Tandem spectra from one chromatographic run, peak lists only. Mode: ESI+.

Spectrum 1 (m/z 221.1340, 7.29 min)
191.0854 : 100
134.9549 : 55
192.0925 : 49
172.0759 : 38
146.0602 : 30
128.0641 : 23
193.1010 : 23
117.0683 : 18
103.0512 : 16
115.0529 : 16
178.0797 : 16
173.0970 : 15
121.0326 : 14
171.0949 : 14
128.9365 : 13
189.0667 : 13
144.0826 : 13
105.0687 : 12
128.0461 : 12
157.0244 : 12
110.0590 : 11
119.0059 : 11
131.0698 : 11
118.0390 : 10
119.0467 : 10
138.0353 : 10
124.0775 : 10
129.0684 : 10
165.0649 : 10
191.0559 : 10
210.0766 : 10
152.0645 : 10
147.0325 : 9
148.1072 : 9
173.0607 : 9
204.0818 : 9

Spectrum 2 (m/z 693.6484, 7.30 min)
133.0854 : 100
177.1126 : 48
221.1387 : 32
124.0788 : 30
102.0662 : 25
146.0932 : 24
166.0902 : 22
155.0986 : 21
199.1255 : 21
144.0761 : 17
243.1510 : 16
265.1656 : 16
168.1069 : 15
232.1312 : 13
188.1028 : 13
210.1165 : 11
190.1200 : 8
175.0968 : 8
309.1924 : 7
131.0694 : 6
254.1430 : 6
191.7683 : 6
117.0895 : 6
134.0885 : 6
279.8169 : 6
236.1284 : 5
691.3938 : 5
118.0936 : 5
221.1168 : 4
691.6429 : 4
309.1678 : 4
212.1349 : 4

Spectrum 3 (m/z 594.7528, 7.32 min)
133.0853 : 100
177.1120 : 66
124.0799 : 52
102.0663 : 40
146.0931 : 35
155.0986 : 32
221.1386 : 29
199.1251 : 23
168.1064 : 17
265.1649 : 14
144.0762 : 14
166.0901 : 14
243.1513 : 12
188.1032 : 10
190.1198 : 9
232.1293 : 7
210.1167 : 7
131.0696 : 7
117.0906 : 7
134.0884 : 6
254.1429 : 6
309.1909 : 6
175.0965 : 5
178.1151 : 4

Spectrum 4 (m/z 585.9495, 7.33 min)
133.0853 : 100
177.1121 : 61
124.0799 : 51
102.0664 : 45
155.0984 : 35
146.0931 : 35
221.1384 : 33
199.1252 : 26
168.1072 : 19
243.1514 : 18
265.1652 : 16
166.0898 : 12
144.0765 : 11
190.1202 : 11
188.1032 : 10
117.0903 : 8
210.1167 : 7
309.1903 : 6
131.0691 : 6
175.0964 : 6
232.1298 : 5
212.1332 : 5
134.0887 : 5
111.0723 : 4

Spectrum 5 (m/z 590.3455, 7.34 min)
133.0854 : 100
177.1122 : 63
124.0798 : 48
102.0664 : 44
146.0933 : 37
221.1382 : 32
155.0986 : 32
199.1255 : 26
168.1070 : 18
243.1508 : 15
265.1645 : 13
166.0902 : 10
190.1196 : 10
144.0761 : 10
188.1034 : 9
117.0902 : 7
232.1286 : 7
131.0698 : 7
309.1907 : 6
210.1168 : 5
134.0888 : 5
178.1155 : 5
212.1325 : 4
353.2170 : 4
111.0713 : 4
175.0965 : 4
254.1428 : 4

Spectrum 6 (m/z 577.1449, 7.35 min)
133.0854 : 100
177.1122 : 59
124.0798 : 44
102.0665 : 40
155.0987 : 29
146.0931 : 28
221.1384 : 23
199.1255 : 21
144.0764 : 16
166.0901 : 16
188.1037 : 15
168.1074 : 13
265.1644 : 12
243.1518 : 10
210.1168 : 8
232.1288 : 8
254.1427 : 8
190.1196 : 7
117.0902 : 7
309.1909 : 5
131.0708 : 5
235.7939 : 4
178.1144 : 4
279.8392 : 4

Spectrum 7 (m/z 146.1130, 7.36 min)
103.0533 : 100
105.0431 : 18
134.0209 : 16
104.0560 : 15
134.9218 : 11
95.0464 : 11
102.9462 : 11
104.9934 : 10
108.0193 : 9
115.0517 : 9
102.0327 : 9
134.0969 : 9
102.0474 : 9
114.0453 : 8
102.9595 : 7
128.0481 : 7
143.0792 : 7
117.0729 : 7
131.0489 : 7
119.0014 : 7
142.1592 : 7
97.9877 : 6
95.0692 : 6
117.9671 : 6
109.0505 : 5
110.0821 : 5

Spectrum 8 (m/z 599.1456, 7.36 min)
133.0855 : 100
177.1122 : 61
124.0800 : 55
146.0933 : 41
102.0665 : 39
155.0986 : 32
221.1382 : 30
199.1251 : 23
168.1070 : 16
243.1513 : 16
265.1652 : 14
166.0901 : 12
144.0765 : 11
190.1197 : 10
188.1024 : 10
117.0902 : 9
210.1165 : 7
131.0695 : 6
595.6661 : 6
595.3317 : 6
232.1287 : 6
175.0967 : 6
212.1328 : 6
309.1906 : 5
134.0887 : 4
178.1153 : 4

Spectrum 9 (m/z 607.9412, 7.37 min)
133.0852 : 100
177.1122 : 64
124.0800 : 51
102.0664 : 42
155.0986 : 35
146.0932 : 32
221.1382 : 29
168.1067 : 21
199.1251 : 20
243.1512 : 17
265.1647 : 15
144.0761 : 12
190.1196 : 11
166.0899 : 11
188.1031 : 10
117.0900 : 8
210.1161 : 7
232.1293 : 7
131.0699 : 6
309.1919 : 6
134.0890 : 5
175.0969 : 5
212.1332 : 5
254.1420 : 4

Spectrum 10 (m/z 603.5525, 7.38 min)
133.0852 : 100
177.1120 : 69
124.0798 : 51
102.0663 : 40
155.0983 : 38
146.0927 : 37
221.1383 : 30
168.1071 : 21
199.1254 : 18
166.0903 : 17
265.1648 : 16
243.1508 : 15
188.1031 : 15
144.0767 : 12
190.1203 : 10
210.1167 : 10
232.1290 : 9
117.0905 : 8
309.1906 : 7
254.1425 : 7
131.0701 : 6
175.0972 : 6
134.0886 : 5
111.0719 : 4
212.1319 : 4

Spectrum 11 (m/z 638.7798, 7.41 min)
133.0852 : 100
177.1122 : 64
124.0799 : 52
102.0663 : 38
146.0932 : 35
155.0986 : 32
221.1384 : 31
199.1252 : 23
168.1069 : 19
265.1647 : 15
243.1512 : 15
166.0899 : 13
144.0762 : 13
188.1032 : 11
190.1201 : 10
117.0900 : 8
210.1164 : 8
131.0694 : 7
232.1292 : 6
309.1902 : 6
254.1428 : 6
212.1328 : 6
175.0965 : 5
276.1561 : 5
134.0880 : 5
178.1162 : 4

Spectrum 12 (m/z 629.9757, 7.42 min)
133.0853 : 100
177.1121 : 71
102.0665 : 49
124.0800 : 47
155.0987 : 36
146.0933 : 36
221.1382 : 34
199.1255 : 23
168.1071 : 20
265.1641 : 18
243.1510 : 16
166.0905 : 14
188.1026 : 13
144.0763 : 13
210.1160 : 11
190.1197 : 11
232.1302 : 9
117.0899 : 8
131.0698 : 7
309.1897 : 6
212.1322 : 6
254.1436 : 5
175.0957 : 5
134.0889 : 5
353.2176 : 4

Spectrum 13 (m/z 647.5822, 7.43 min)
133.0853 : 100
177.1122 : 60
124.0799 : 51
102.0663 : 37
146.0930 : 34
155.0984 : 31
221.1383 : 31
199.1255 : 22
243.1512 : 19
168.1071 : 18
166.0900 : 16
144.0761 : 14
265.1647 : 14
188.1033 : 12
117.0899 : 10
210.1159 : 10
190.1204 : 9
131.0697 : 8
309.1915 : 7
232.1297 : 6
212.1329 : 6
175.0961 : 6
111.0720 : 5
134.0892 : 5
254.1430 : 5

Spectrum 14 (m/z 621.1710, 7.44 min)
133.0853 : 100
177.1123 : 63
124.0800 : 52
102.0665 : 47
146.0932 : 38
155.0985 : 34
221.1386 : 29
188.1032 : 25
166.0901 : 21
199.1253 : 20
144.0768 : 19
265.1645 : 17
243.1509 : 17
168.1072 : 16
117.0900 : 15
232.1285 : 14
210.1171 : 13
190.1191 : 10
175.0955 : 7
309.1906 : 7
131.0692 : 7
178.1158 : 6
134.0889 : 6
254.1432 : 6
276.1542 : 6
212.1329 : 5
287.1696 : 4

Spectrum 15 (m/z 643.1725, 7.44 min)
133.0854 : 100
177.1124 : 64
124.0800 : 50
146.0933 : 42
102.0663 : 41
221.1384 : 35
155.0988 : 33
199.1250 : 26
168.1068 : 18
265.1648 : 18
243.1519 : 16
188.1026 : 15
166.0901 : 14
144.0760 : 13
190.1203 : 11
117.0902 : 11
232.1290 : 10
309.1906 : 8
639.3562 : 8
254.1422 : 8
639.6915 : 7
210.1163 : 7
175.0966 : 6
640.0223 : 6
134.0888 : 5
131.0692 : 5
212.1332 : 5
178.1145 : 4

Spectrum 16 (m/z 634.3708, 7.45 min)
133.0850 : 100
177.1120 : 60
124.0797 : 48
102.0664 : 42
146.0933 : 28
155.0991 : 26
221.1380 : 26
199.1251 : 25
144.0763 : 19
188.1033 : 18
168.1066 : 17
265.1643 : 14
243.1503 : 13
166.0901 : 12
190.1201 : 12
367.1377 : 10
254.1428 : 10
210.1167 : 10
117.0899 : 8
232.1286 : 8
309.1901 : 8
131.0694 : 8
134.0891 : 6
265.1442 : 6
212.1329 : 5
276.1552 : 5
235.7937 : 4
111.0720 : 4
193.1123 : 4

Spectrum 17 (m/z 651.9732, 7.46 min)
133.0853 : 100
177.1123 : 66
124.0800 : 49
102.0664 : 35
146.0934 : 33
221.1382 : 32
155.0985 : 24
199.1257 : 20
166.0903 : 15
168.1071 : 15
243.1512 : 14
190.1192 : 13
144.0766 : 12
117.0908 : 11
265.1644 : 11
254.1428 : 11
188.1031 : 10
309.1895 : 9
210.1168 : 6
232.1288 : 6
134.0889 : 6
367.1371 : 6
131.0694 : 5
175.0942 : 5
178.1151 : 4
212.1320 : 4
287.1781 : 4

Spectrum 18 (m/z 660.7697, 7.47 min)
133.0853 : 100
177.1120 : 70
124.0800 : 51
102.0665 : 42
146.0933 : 37
221.1384 : 36
155.0986 : 33
199.1251 : 26
265.1642 : 18
168.1070 : 16
166.0898 : 15
144.0763 : 14
243.1506 : 13
117.0903 : 13
210.1157 : 12
190.1199 : 9
188.1039 : 9
254.1430 : 8
309.1907 : 7
175.0958 : 6
131.0695 : 6
232.1279 : 6
134.0884 : 5
212.1337 : 5
353.2170 : 5
367.1362 : 4
276.1547 : 4

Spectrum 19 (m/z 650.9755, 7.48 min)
133.0852 : 100
177.1122 : 63
124.0800 : 49
102.0663 : 34
146.0933 : 33
155.0985 : 28
221.1382 : 27
199.1246 : 20
144.0764 : 16
243.1511 : 16
166.0900 : 15
265.1645 : 15
168.1066 : 15
210.1169 : 15
367.1365 : 12
117.0902 : 12
190.1199 : 12
188.1026 : 11
232.1298 : 9
134.0888 : 8
254.1431 : 7
178.1143 : 6
175.0963 : 6
212.1325 : 6
131.0693 : 6
276.1561 : 5
287.1761 : 4
309.1882 : 4
298.1683 : 4
235.7931 : 4
353.2156 : 4

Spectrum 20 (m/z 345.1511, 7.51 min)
155.0698 : 100
120.0799 : 25
173.0810 : 17
180.1018 : 12
156.0736 : 8
105.0535 : 5
131.0697 : 5

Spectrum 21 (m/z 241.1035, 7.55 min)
120.0797 : 100
144.0434 : 59
239.1161 : 54
154.0731 : 52
198.0535 : 44
152.9825 : 42
116.0461 : 37
168.0810 : 37
182.1924 : 37
105.0682 : 36
115.0519 : 35
165.0683 : 35
202.9997 : 33
150.9514 : 30
155.0560 : 30
191.0847 : 30
211.0341 : 29
192.0903 : 29
96.9711 : 27
199.0580 : 27
169.0768 : 26
184.1037 : 26
141.0650 : 25
114.9840 : 25
180.0461 : 24
227.0291 : 24
131.0508 : 23
160.9449 : 23
167.0720 : 23
171.0411 : 22
96.0840 : 22
174.0340 : 22
210.9867 : 22
211.1231 : 22
105.0453 : 21
124.9777 : 21

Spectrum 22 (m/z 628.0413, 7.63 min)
133.0852 : 100
177.1122 : 59
124.0801 : 49
102.0663 : 38
146.0932 : 38
155.0983 : 28
221.1382 : 26
168.1068 : 24
199.1257 : 17
144.0763 : 14
166.0901 : 12
190.1190 : 12
367.1363 : 11
188.1033 : 11
243.1509 : 10
232.1295 : 10
265.1659 : 10
210.1161 : 10
117.0905 : 9
254.1422 : 7
178.1156 : 6
309.1904 : 6
212.1327 : 6
131.0699 : 5
134.0884 : 5
175.0963 : 5
235.7943 : 4
113.0585 : 4
276.1575 : 4

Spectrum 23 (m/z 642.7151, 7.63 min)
133.0850 : 100
177.1121 : 59
124.0798 : 53
102.0665 : 38
146.0929 : 34
155.0986 : 26
221.1382 : 26
199.1249 : 22
168.1069 : 21
144.0761 : 19
166.0900 : 17
265.1644 : 14
243.1513 : 14
117.0898 : 13
190.1195 : 13
188.1031 : 12
210.1161 : 12
232.1291 : 10
212.1333 : 7
254.1431 : 7
131.0697 : 6
134.0883 : 6
309.1912 : 6
367.1360 : 5
175.0945 : 5
178.1154 : 5
113.0591 : 5
193.1117 : 4

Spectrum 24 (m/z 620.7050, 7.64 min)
133.0854 : 100
177.1120 : 71
124.0798 : 53
102.0663 : 44
146.0929 : 41
155.0984 : 29
221.1386 : 28
168.1067 : 21
199.1252 : 19
166.0902 : 17
188.1027 : 16
144.0761 : 15
265.1648 : 15
243.1511 : 14
190.1194 : 11
117.0901 : 11
617.5941 : 10
254.1422 : 8
210.1156 : 8
232.1299 : 8
175.0965 : 7
617.8434 : 6
131.0697 : 6
309.1902 : 6
212.1323 : 6
178.1152 : 6
617.3457 : 5
276.1554 : 5
235.7927 : 4
193.1118 : 4
134.0880 : 4

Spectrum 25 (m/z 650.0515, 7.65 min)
133.0853 : 100
177.1124 : 64
124.0798 : 57
102.0662 : 51
146.0935 : 46
155.0986 : 31
221.1382 : 29
168.1073 : 24
199.1246 : 21
144.0764 : 20
166.0901 : 19
188.1029 : 17
243.1506 : 15
117.0902 : 15
190.1196 : 13
210.1158 : 13
265.1644 : 11
232.1297 : 10
254.1424 : 8
309.1889 : 7
131.0695 : 7
287.1717 : 7
212.1332 : 6
134.0884 : 6
276.1548 : 6
175.0965 : 6
279.8179 : 5
367.1357 : 4
178.1147 : 4

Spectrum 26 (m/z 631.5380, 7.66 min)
133.0853 : 100
177.1122 : 73
124.0801 : 52
102.0663 : 38
146.0930 : 35
155.0988 : 31
221.1385 : 30
166.0898 : 24
168.1063 : 22
199.1252 : 20
144.0765 : 19
117.0902 : 14
188.1032 : 14
232.1292 : 13
243.1498 : 13
265.1656 : 12
190.1205 : 11
134.0880 : 9
628.6005 : 9
210.1149 : 8
628.3458 : 8
628.8549 : 8
212.1330 : 7
276.1547 : 7
309.1903 : 7
367.1361 : 7
131.0700 : 6
254.1424 : 5
629.1020 : 5
193.1110 : 5
175.0977 : 5

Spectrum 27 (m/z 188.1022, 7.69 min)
110.0588 : 100
163.0868 : 18
111.0630 : 11
164.1075 : 8

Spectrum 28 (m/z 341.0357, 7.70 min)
248.1077 : 100
121.0101 : 89
203.0857 : 85
220.1125 : 75
265.1340 : 60
134.9563 : 58
252.0841 : 58
231.0809 : 47
174.0781 : 38
118.0645 : 36
202.0780 : 34
297.0472 : 31
205.0975 : 30
191.0840 : 29
155.0690 : 29
220.0869 : 29
115.0526 : 29
135.0279 : 26
104.0471 : 25
117.0695 : 24
120.0802 : 24
174.0363 : 21
266.1343 : 19
157.0741 : 18
193.1009 : 18
143.0722 : 17
299.0866 : 17
130.0653 : 16
173.0687 : 16
219.0792 : 15
222.0742 : 15
322.0515 : 15
204.0919 : 15
105.0334 : 15
192.0870 : 15
142.0649 : 14

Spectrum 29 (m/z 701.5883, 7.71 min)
133.0852 : 100
124.0798 : 58
102.0666 : 47
177.1119 : 39
144.0768 : 27
146.0932 : 23
166.0905 : 18
155.0980 : 15
188.1032 : 14
168.1071 : 13
221.1384 : 12
117.0908 : 10
131.0690 : 10
301.0455 : 8
210.1158 : 8
232.1287 : 7
113.0599 : 7
190.1198 : 6
111.0709 : 5
265.1380 : 5
199.1245 : 5
115.0743 : 5
134.0895 : 5

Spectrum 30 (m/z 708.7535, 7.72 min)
133.0852 : 100
124.0797 : 49
102.0664 : 42
177.1120 : 27
144.0762 : 21
146.0930 : 19
367.1357 : 14
166.0895 : 13
168.1071 : 13
221.1383 : 12
155.0981 : 12
188.1023 : 11
117.0904 : 8
210.1161 : 7
254.1405 : 7
134.0884 : 7
131.0704 : 6
232.1280 : 5

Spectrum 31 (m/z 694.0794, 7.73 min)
133.0855 : 100
102.0664 : 75
124.0795 : 54
177.1125 : 41
166.0903 : 29
144.0763 : 28
146.0934 : 18
117.0896 : 18
168.1077 : 16
188.1025 : 13
210.1153 : 11
155.0979 : 11
254.1433 : 9
131.0694 : 9
232.1300 : 8
115.0745 : 7
199.1275 : 7
235.7932 : 6
221.1403 : 6
122.0623 : 6
265.1412 : 5
175.0946 : 5
201.1110 : 5
516.1268 : 5
113.0595 : 5
190.1196 : 5
221.1201 : 4
199.0965 : 4

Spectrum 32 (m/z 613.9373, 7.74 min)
133.0852 : 100
124.0800 : 71
102.0661 : 69
177.1120 : 38
146.0931 : 25
144.0762 : 19
155.0982 : 16
166.0901 : 16
318.1096 : 12
168.1059 : 12
131.0697 : 9
117.0904 : 9
188.1036 : 8
134.0889 : 7
221.1380 : 7
190.1193 : 6
199.1249 : 5
232.1304 : 4
210.1148 : 4
111.0713 : 4

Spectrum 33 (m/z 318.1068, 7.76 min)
253.0429 : 100
240.0351 : 92
203.0850 : 57
228.0808 : 53
301.0467 : 52
230.0948 : 34
274.0865 : 33
254.0474 : 22
172.0213 : 14
202.0770 : 14
229.0835 : 13
256.0768 : 11
241.0404 : 11
221.0699 : 11
292.0966 : 10
105.0331 : 10
302.0505 : 10
227.0730 : 9
204.0890 : 8
231.1002 : 7
246.0899 : 7
275.0881 : 6
201.0704 : 5
239.0283 : 5
191.0857 : 5
255.0379 : 4
211.0312 : 4
144.0452 : 4

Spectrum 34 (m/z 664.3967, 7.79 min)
133.0853 : 100
124.0799 : 80
102.0663 : 71
177.1123 : 42
146.0936 : 30
144.0762 : 21
155.0982 : 18
188.1030 : 14
221.1389 : 13
168.1064 : 12
117.0905 : 12
166.0893 : 10
131.0688 : 9
190.1205 : 8
199.1261 : 8
115.0743 : 7
232.1298 : 7
210.1160 : 6
134.0887 : 6
113.0582 : 5
111.0725 : 5

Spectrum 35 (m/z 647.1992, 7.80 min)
133.0852 : 100
177.1123 : 62
124.0801 : 50
102.0664 : 49
146.0933 : 35
221.1384 : 29
199.1247 : 24
155.0978 : 22
166.0900 : 21
168.1068 : 19
265.1640 : 17
144.0757 : 16
117.0907 : 13
210.1163 : 12
333.1106 : 11
188.1031 : 11
212.1330 : 10
243.1515 : 10
190.1199 : 9
232.1290 : 8
131.0692 : 8
254.1428 : 6
276.1540 : 5
309.1918 : 5
235.7932 : 4
111.0720 : 4
115.0742 : 4
334.1115 : 4

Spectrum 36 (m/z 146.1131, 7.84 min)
103.0530 : 100
105.0455 : 32
131.0474 : 26
95.0492 : 21
117.0682 : 20
104.0560 : 18
131.0628 : 16
97.9896 : 14
144.0806 : 14
132.0786 : 14
116.9083 : 13
118.9607 : 13
115.0531 : 12
109.0776 : 12
127.0523 : 12
116.9702 : 11
117.0547 : 11
129.0977 : 10
112.9569 : 9
115.9640 : 9
118.0646 : 9
134.0969 : 9
142.1592 : 8
102.0024 : 7
102.0459 : 7
116.0519 : 7
134.9186 : 6
128.9387 : 6
130.9349 : 6
143.1607 : 5

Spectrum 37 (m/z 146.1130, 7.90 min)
103.0531 : 100
116.0484 : 33
131.0521 : 21
117.0584 : 19
144.0802 : 17
110.0266 : 16
119.0686 : 16
121.0088 : 16
102.9686 : 15
116.0650 : 15
125.9273 : 15
126.9685 : 13
128.0489 : 12
132.0684 : 12
118.0660 : 11
95.0598 : 10
127.9760 : 10
127.0536 : 10
113.0253 : 9
133.9110 : 9
115.0530 : 8
133.0300 : 8
105.0555 : 7
108.9495 : 7
109.0754 : 7
104.0479 : 6
132.9428 : 6
102.0119 : 6

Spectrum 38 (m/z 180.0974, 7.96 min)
103.0532 : 100
120.0799 : 84
165.0697 : 57
166.0766 : 24
178.0770 : 14
141.0685 : 11
104.0560 : 10
121.0827 : 9
105.0424 : 8
149.0231 : 7
115.0531 : 7
152.0611 : 5
101.0017 : 5
121.0292 : 5
97.9662 : 5
121.0644 : 5
167.0808 : 4
102.0445 : 4
119.0705 : 4

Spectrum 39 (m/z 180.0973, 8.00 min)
149.0226 : 100
103.0532 : 97
121.0277 : 63
165.0698 : 63
120.0797 : 41
166.0767 : 35
178.0766 : 20
105.0331 : 11
113.9616 : 10
152.0624 : 8
104.0564 : 8
150.0262 : 7
115.0527 : 7
153.0668 : 7
97.9670 : 6
167.0804 : 6
111.0426 : 6
102.0456 : 6
141.0699 : 5
95.0493 : 4

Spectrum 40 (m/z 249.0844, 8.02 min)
120.0800 : 100
133.0097 : 35
230.0629 : 29
103.0532 : 19
149.0215 : 12
166.0806 : 11
104.0552 : 9
188.0170 : 9
152.9475 : 8
128.1061 : 8
105.0326 : 8
121.0838 : 8
160.0214 : 7
153.8932 : 7
172.0372 : 6
189.9985 : 6
202.0761 : 6
222.1366 : 6
180.1037 : 6
154.0735 : 5
114.9381 : 5
121.0268 : 5
151.0032 : 5
203.0861 : 5
168.9160 : 5
133.9930 : 5
123.9914 : 4
129.0897 : 4
134.9756 : 4
141.0682 : 4
202.1243 : 4
132.1009 : 4
144.0842 : 4
163.0736 : 4
117.0663 : 4
133.0387 : 4

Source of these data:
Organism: Photorhabdus or Xenorhabdus
Instrument: impact
Preparation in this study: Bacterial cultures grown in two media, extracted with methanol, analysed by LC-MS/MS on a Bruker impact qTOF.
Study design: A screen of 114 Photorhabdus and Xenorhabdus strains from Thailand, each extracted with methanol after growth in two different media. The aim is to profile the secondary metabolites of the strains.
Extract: methanol
Method: Bruker impact qTOF LC-MS/MS
Material: bacterial culture extract
Project: PhotoXeno Thai screen
Keywords: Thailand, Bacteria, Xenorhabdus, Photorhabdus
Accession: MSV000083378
